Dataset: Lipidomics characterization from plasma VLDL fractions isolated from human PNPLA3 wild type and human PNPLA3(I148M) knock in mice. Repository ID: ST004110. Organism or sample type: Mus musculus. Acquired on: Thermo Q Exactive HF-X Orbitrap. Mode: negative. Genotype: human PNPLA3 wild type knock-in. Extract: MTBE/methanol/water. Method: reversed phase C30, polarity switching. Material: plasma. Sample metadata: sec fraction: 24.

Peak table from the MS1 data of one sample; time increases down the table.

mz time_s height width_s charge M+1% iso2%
267.010 1354 1.0e5 6 - - -
219.098 1354 9.5e4 11 - - -
919.907 1355 8.7e4 8 - - -
231.048 1356 8.1e4 19 - - -
522.911 1356 6.2e4 7 - - -
485.162 1357 1.0e5 9 - - -
457.167 1357 6.9e4 4 - - -
798.607 1357 1.3e5 21 - - -
863.842 1357 1.1e5 7 - - -
544.967 1357 9.0e4 14 - - -
202.918 1357 7.9e4 21 - - -
752.721 1358 1.2e5 9 - - -
653.609 1358 1.0e5 8 - - -
696.659 1359 1.6e5 99 - - -
243.060 1359 1.1e5 4 - - -
508.894 1359 1.0e5 9 - - -
249.001 1360 2.6e5 6 - - -
529.472 1360 1.1e5 21 - - -
317.966 1361 1.0e5 6 - - -
572.888 1361 7.5e4 8 - - -
490.858 1362 1.1e5 12 - - -
751.719 1363 1.9e5 12 - - -
854.962 1363 6.9e4 4 - - -
229.937 1363 6.7e4 6 - - -
454.436 1364 1.6e5 19 - - -
466.945 1364 1.5e5 22 - - -
286.116 1365 1.5e5 16 - - -
724.874 1365 9.7e4 9 - - -
523.510 1365 2.5e5 12 - - -
421.943 1365 2.3e5 9 - - -
538.529 1365 1.5e5 9 - - -
469.914 1365 1.4e5 8 - - -
229.037 1365 1.3e5 5 - - -
286.027 1365 1.3e5 9 - - -
356.979 1365 1.3e5 13 - - -
650.654 1365 1.2e5 10 - - -
735.725 1365 1.2e5 8 - - -
719.730 1365 1.2e5 11 - - -
243.103 1365 1.1e5 20 - - -
375.164 1365 1.1e5 23 - - -
387.164 1365 1.0e5 9 - - -
404.882 1365 9.3e4 4 - - -
733.745 1365 9.0e4 21 - - -
492.856 1365 8.9e4 20 - - -
1012.875 1365 8.2e4 5 - - -
380.961 1365 7.6e4 4 - - -
339.200 1365 7.6e4 9 - - -
537.526 1366 2.5e5 10 - - -
428.102 1366 2.4e5 11 - - -
378.919 1366 2.4e5 7 - - -
285.967 1366 2.4e5 7 - - -
446.906 1366 2.3e5 9 - - -
253.089 1366 2.1e5 7 - - -
414.125 1366 2.0e5 11 - - -
578.870 1366 1.9e5 11 - - -
343.926 1366 1.8e5 9 - - -
265.951 1366 1.7e5 10 - - -
691.698 1366 1.5e5 11 - - -
468.898 1366 1.4e5 8 - - -
503.882 1366 1.3e5 9 - - -
293.103 1366 1.3e5 16 - - -
371.169 1366 1.2e5 19 - - -
282.087 1366 1.2e5 13 - - -
307.109 1366 1.1e5 12 - - -
239.073 1366 8.8e4 4 - - -
323.036 1366 8.5e4 22 - - -
301.115 1367 2.5e5 20 - - -
371.902 1367 2.4e5 7 - - -
225.897 1367 2.4e5 7 - - -
300.082 1367 2.3e5 6 - - -
402.985 1367 2.3e5 7 - - -
367.907 1367 2.2e5 7 - - -
334.997 1367 2.2e5 8 - - -
264.934 1367 2.2e5 11 - - -
567.537 1367 2.1e5 9 - - -
677.683 1367 2.0e5 14 1 49 -
707.693 1367 2.0e5 10 - - -
396.891 1367 1.9e5 7 - - -
579.573 1367 1.9e5 15 - - -
294.953 1367 1.8e5 9 - - -
402.885 1367 1.8e5 7 - - -
278.111 1367 1.8e5 11 - - -
470.972 1367 1.8e5 11 - - -
743.596 1367 1.7e5 12 - - -
435.894 1367 1.7e5 7 - - -
376.904 1367 1.6e5 6 - - -
301.077 1367 1.6e5 7 - - -
705.714 1367 1.5e5 8 - - -
511.474 1367 1.5e5 17 - - -
362.941 1367 1.4e5 7 - - -
264.095 1367 1.3e5 18 - - -
341.108 1367 1.3e5 19 - - -
277.071 1367 1.3e5 8 - - -
361.148 1367 1.2e5 9 - - -
294.097 1367 1.2e5 19 - - -
623.599 1367 1.2e5 25 - - -
385.135 1367 1.2e5 12 - - -
444.892 1367 1.1e5 11 - - -
383.353 1367 1.1e5 20 - - -
325.034 1367 1.0e5 20 - - -
219.109 1367 9.5e4 14 - - -
399.150 1367 9.0e4 21 - - -
384.921 1367 8.9e4 5 - - -
227.115 1367 7.9e4 8 - - -
1029.874 1367 7.8e4 16 - - -
456.415 1367 7.8e4 6 - - -
510.882 1368 2.2e5 10 - - -
397.369 1368 2.2e5 15 - - -
314.109 1368 2.1e5 10 - - -
621.620 1368 2.1e5 7 - - -
401.926 1368 2.0e5 9 - - -
327.093 1368 1.9e5 7 - - -
439.889 1368 1.9e5 11 - - -
218.078 1368 1.7e5 19 - - -
386.130 1368 1.5e5 11 - - -
267.010 1368 1.5e5 11 - - -
400.910 1368 1.5e5 12 - - -
507.877 1368 1.4e5 11 - - -
208.049 1368 1.4e5 11 - - -
1011.872 1368 1.3e5 5 - - -
514.894 1368 1.2e5 6 - - -
341.158 1368 1.1e5 27 - - -
255.110 1368 1.0e5 15 - - -
375.152 1368 9.7e4 10 - - -
389.931 1368 9.7e4 5 - - -
280.083 1368 8.6e4 6 - - -
204.970 1369 2.4e5 8 - - -
551.542 1369 2.4e5 11 - - -
455.151 1369 2.1e5 11 - - -
308.916 1369 1.9e5 9 - - -
535.935 1369 1.9e5 7 - - -
663.667 1369 1.9e5 11 1 54 -
292.090 1369 1.9e5 14 - - -
489.930 1369 1.7e5 11 - - -
332.922 1369 1.4e5 5 - - -
323.909 1369 1.3e5 7 - - -
557.917 1369 1.3e5 7 - - -
692.702 1369 1.2e5 9 - - -
524.513 1369 1.2e5 13 - - -
400.109 1369 1.2e5 18 - - -
525.471 1369 1.1e5 27 - - -
262.124 1369 1.1e5 17 - - -
300.132 1369 1.1e5 8 - - -
365.135 1369 1.1e5 10 - - -
357.137 1369 1.0e5 7 - - -
392.956 1369 1.0e5 7 - - -
425.400 1370 2.6e5 11 - - -
726.646 1370 2.5e5 21 - - -
651.631 1370 1.4e5 14 - - -
559.440 1370 1.4e5 5 - - -
244.107 1370 1.3e5 194 - - -
710.650 1370 9.6e4 15 - - -
275.137 1370 8.5e4 9 - - -
248.945 1371 2.2e5 11 - - -
702.588 1371 2.0e5 12 - - -
384.083 1371 1.7e5 15 - - -
539.505 1371 1.6e5 13 - - -
276.104 1371 1.1e5 52 - - -
752.721 1371 1.0e5 13 - - -
458.895 1371 1.0e5 29 - - -
719.587 1371 8.4e4 19 - - -
656.886 1372 1.9e5 18 - - -
597.546 1372 1.4e5 9 - - -
246.121 1372 1.2e5 20 - - -
466.945 1372 1.0e5 20 - - -
456.898 1372 9.2e4 10 - - -
625.577 1373 1.3e5 55 - - -
542.486 1373 1.2e5 18 - - -
248.829 1373 1.3e5 171 - - -
221.154 1373 8.1e4 8 - - -
294.179 1374 1.4e5 86 - - -
807.781 1374 8.3e4 8 - - -
490.858 1374 8.1e4 10 - - -
668.627 1376 2.2e5 16 - - -
428.964 1376 2.0e5 36 - - -
235.919 1376 1.0e5 8 - - -
358.086 1376 9.8e4 5 - - -
200.919 1376 8.2e4 15 - - -
346.872 1377 2.3e5 19 - - -
500.786 1377 1.4e5 14 - - -
510.497 1377 8.4e4 4 - - -
229.937 1377 7.0e4 11 - - -
219.098 1378 1.0e5 21 - - -
798.607 1378 8.2e4 6 - - -
494.971 1378 6.5e4 8 - - -
262.075 1379 2.0e5 13 - - -
213.099 1379 1.1e5 38 - - -
572.888 1379 6.4e4 6 - - -
257.126 1380 1.4e5 24 - - -
486.423 1380 1.1e5 36 - - -
919.905 1380 8.8e4 5 - - -
248.731 1380 1.6e5 9 - - -
262.989 1380 1.2e5 39 - - -
429.135 1380 8.7e4 10 - - -
249.150 1381 1.0e5 23 - - -
384.083 1381 9.1e4 6 - - -
429.356 1381 7.1e4 12 - - -
557.834 1382 2.1e5 12 - - -
498.785 1382 1.8e5 19 - - -
225.897 1382 1.4e5 12 - - -
854.961 1382 1.3e5 27 - - -
249.117 1382 1.1e5 51 - - -
362.876 1382 9.5e4 26 - - -
472.936 1383 1.3e5 20 - - -
358.086 1383 9.7e4 20 - - -
707.694 1383 9.1e4 16 - - -
557.503 1383 8.9e4 21 - - -
891.876 1383 8.7e4 6 - - -
253.089 1384 1.0e5 6 - - -
427.156 1384 9.2e4 12 - - -
435.894 1384 7.4e4 6 - - -
594.964 1385 1.2e5 74 - - -
249.023 1385 9.3e4 21 - - -
454.436 1387 1.4e5 26 - - -
835.812 1387 1.2e5 22 - - -
294.953 1387 1.0e5 8 - - -
300.976 1387 7.6e4 16 - - -
247.983 1387 7.2e4 3 - - -
456.898 1388 6.4e4 8 - - -
719.587 1389 7.9e4 5 - - -
403.158 1389 7.9e4 9 - - -
620.865 1389 7.1e4 7 - - -
510.882 1389 8.5e4 11 - - -
307.109 1389 8.2e4 6 - - -
572.888 1389 8.0e4 7 - - -
231.048 1389 6.4e4 11 - - -
691.698 1390 7.9e4 7 - - -
505.904 1390 6.6e4 19 - - -
485.162 1391 1.0e5 11 - - -
482.466 1391 9.7e4 36 - - -
202.918 1391 9.2e4 16 - - -
494.853 1391 8.2e4 7 - - -
653.608 1392 1.2e5 16 - - -
384.084 1392 1.0e5 8 - - -
556.871 1392 9.0e4 18 - - -
486.423 1392 7.4e4 5 - - -
341.158 1392 7.3e4 6 - - -
208.073 1392 6.3e4 5 - - -
919.906 1393 6.9e4 7 - - -
334.998 1393 6.8e4 10 - - -
212.911 1395 2.1e5 7 - - -
514.454 1395 1.3e5 63 - - -
836.816 1395 1.2e5 8 - - -
257.939 1395 1.1e5 24 - - -
752.721 1395 1.0e5 5 - - -
249.214 1396 1.0e5 8 - - -
332.922 1396 8.8e4 7 - - -
315.104 1396 8.3e4 10 - - -
208.049 1396 7.0e4 14 - - -
453.136 1396 6.3e4 10 - - -
500.906 1398 1.4e5 89 - - -
467.948 1398 1.3e5 13 - - -
838.949 1398 1.1e5 34 - - -
891.874 1398 1.1e5 9 - - -
544.967 1398 1.0e5 32 - - -
329.158 1398 9.7e4 18 - - -
221.154 1398 9.2e4 21 - - -
249.150 1398 8.9e4 7 - - -
578.869 1398 8.2e4 6 - - -
622.861 1398 6.6e4 6 - - -
303.132 1399 6.7e4 5 - - -
426.985 1400 1.1e5 34 - - -
219.098 1400 8.3e4 27 - - -
384.084 1400 7.6e4 6 - - -
248.945 1401 2.5e5 5 - - -
570.890 1401 1.2e5 52 - - -
440.419 1401 6.6e4 7 - - -
331.113 1402 1.3e5 16 - - -
719.587 1402 9.0e4 47 - - -
542.855 1402 7.8e4 5 - - -
323.036 1402 7.8e4 11 - - -
529.472 1403 1.5e5 19 - - -
458.894 1403 9.7e4 8 - - -
514.922 1403 9.6e4 7 - - -
400.110 1403 9.4e4 11 - - -
286.116 1403 7.6e4 7 - - -
446.906 1403 7.4e4 7 - - -
593.588 1404 8.3e4 11 - - -
606.849 1404 7.7e4 11 - - -
293.103 1404 7.6e4 13 - - -
556.871 1404 7.5e4 13 - - -
588.835 1405 9.1e4 19 - - -
401.926 1405 8.6e4 11 - - -
466.945 1405 8.2e4 21 - - -
247.794 1405 7.2e4 16 - - -
224.937 1406 1.8e5 42 - - -
327.093 1406 1.0e5 14 - - -
362.876 1406 1.0e5 18 - - -
250.160 1406 9.5e4 9 - - -
635.636 1406 6.3e4 8 - - -
572.888 1406 1.1e5 19 - - -
807.780 1406 1.1e5 30 - - -
510.882 1406 1.1e5 16 - - -
315.142 1406 9.2e4 14 - - -
426.404 1406 6.3e4 8 - - -
426.951 1407 1.1e5 79 - - -
442.895 1408 1.3e5 118 - - -
315.082 1408 1.1e5 3 - - -
361.148 1408 9.1e4 11 - - -
258.121 1409 7.5e4 4 - - -
585.535 1409 6.6e4 6 - - -
702.588 1410 1.2e5 38 - - -
202.918 1410 9.2e4 10 - - -
212.987 1410 9.2e4 13 - - -
248.827 1410 9.2e4 7 - - -
200.919 1410 7.6e4 18 - - -
344.091 1411 1.0e5 19 - - -
421.942 1411 8.5e4 6 - - -
427.157 1411 7.8e4 10 - - -
325.034 1412 8.2e4 9 - - -
239.129 1412 7.7e4 13 - - -
863.843 1413 1.2e5 27 - - -
521.914 1413 9.6e4 10 - - -
371.169 1413 8.3e4 20 - - -
227.115 1413 6.3e4 10 - - -
457.389 1414 1.9e5 57 - - -
779.749 1414 1.6e5 10 - - -
317.966 1414 1.1e5 45 - - -
249.150 1414 9.4e4 9 - - -
724.690 1414 1.4e5 133 - - -
578.870 1414 1.0e5 20 - - -
814.602 1415 1.9e5 57 - - -
486.424 1415 1.2e5 39 - - -
317.082 1415 9.7e4 10 - - -
384.083 1415 8.8e4 8 - - -
620.865 1415 7.0e4 11 - - -
386.130 1416 1.2e5 64 - - -
246.121 1416 9.9e4 5 - - -
365.135 1416 6.8e4 9 - - -
257.125 1417 1.3e5 24 - - -
264.934 1417 1.2e5 18 - - -
230.041 1417 9.2e4 44 - - -
276.104 1417 8.5e4 15 - - -
262.124 1418 1.3e5 43 - - -
506.872 1418 9.4e4 11 - - -
304.127 1418 9.0e4 15 - - -
315.142 1418 8.8e4 4 - - -
586.903 1418 8.6e4 8 - - -
840.946 1418 7.0e4 7 - - -
249.002 1419 2.6e5 17 - - -
399.960 1419 9.6e4 17 - - -
213.099 1419 8.4e4 10 - - -
300.131 1420 9.9e4 15 - - -
341.158 1420 9.1e4 8 - - -
249.213 1420 9.0e4 18 - - -
644.961 1420 5.9e4 9 - - -
593.588 1421 1.1e5 10 - - -
250.964 1421 9.8e4 34 - - -
525.471 1421 7.6e4 8 - - -
248.945 1422 2.3e5 5 - - -
586.838 1422 1.2e5 54 - - -
572.822 1422 6.5e4 7 - - -
456.898 1423 9.0e4 21 - - -
249.150 1423 8.7e4 4 - - -
472.936 1424 1.2e5 37 - - -
492.856 1424 9.4e4 21 - - -
236.106 1424 9.1e4 4 - - -
556.872 1424 9.1e4 8 - - -
510.883 1424 8.9e4 11 - - -
267.010 1425 9.6e4 10 - - -
421.943 1425 7.4e4 11 - - -
225.897 1426 1.3e5 39 - - -
333.938 1426 9.4e4 29 - - -
835.813 1426 9.3e4 13 - - -
440.419 1426 9.2e4 26 - - -
522.911 1426 8.0e4 12 - - -
385.135 1426 6.8e4 12 - - -
313.047 1428 1.0e5 14 - - -
606.849 1428 9.0e4 13 - - -
494.852 1428 7.5e4 5 - - -
506.873 1429 8.4e4 15 - - -
401.925 1429 7.0e4 7 - - -
752.721 1429 1.1e5 47 - - -
344.091 1429 8.8e4 13 - - -
229.937 1429 8.2e4 12 - - -
544.967 1430 1.0e5 10 - - -
840.946 1430 1.0e5 4 - - -
736.586 1430 9.6e4 31 - - -
427.156 1430 9.4e4 13 - - -
570.518 1430 8.6e4 4 - - -
727.598 1430 6.1e4 6 - - -
294.179 1431 1.3e5 10 - - -
426.985 1431 1.1e5 26 - - -
249.023 1431 1.0e5 13 - - -
384.084 1431 9.7e4 6 - - -
891.874 1431 8.4e4 15 - - -
485.163 1431 8.4e4 6 - - -
1029.874 1432 1.1e5 5 - - -
724.875 1432 9.3e4 8 - - -
333.938 1432 8.7e4 4 - - -
593.588 1432 7.3e4 7 - - -
486.952 1432 6.9e4 8 - - -
490.858 1432 6.9e4 9 - - -
507.876 1433 1.2e5 14 - - -
334.998 1433 9.4e4 9 - - -
588.835 1433 9.1e4 12 - - -
212.910 1433 8.6e4 16 - - -
565.557 1434 1.2e5 21 - - -
578.870 1434 7.3e4 4 - - -
243.060 1435 1.2e5 60 - - -
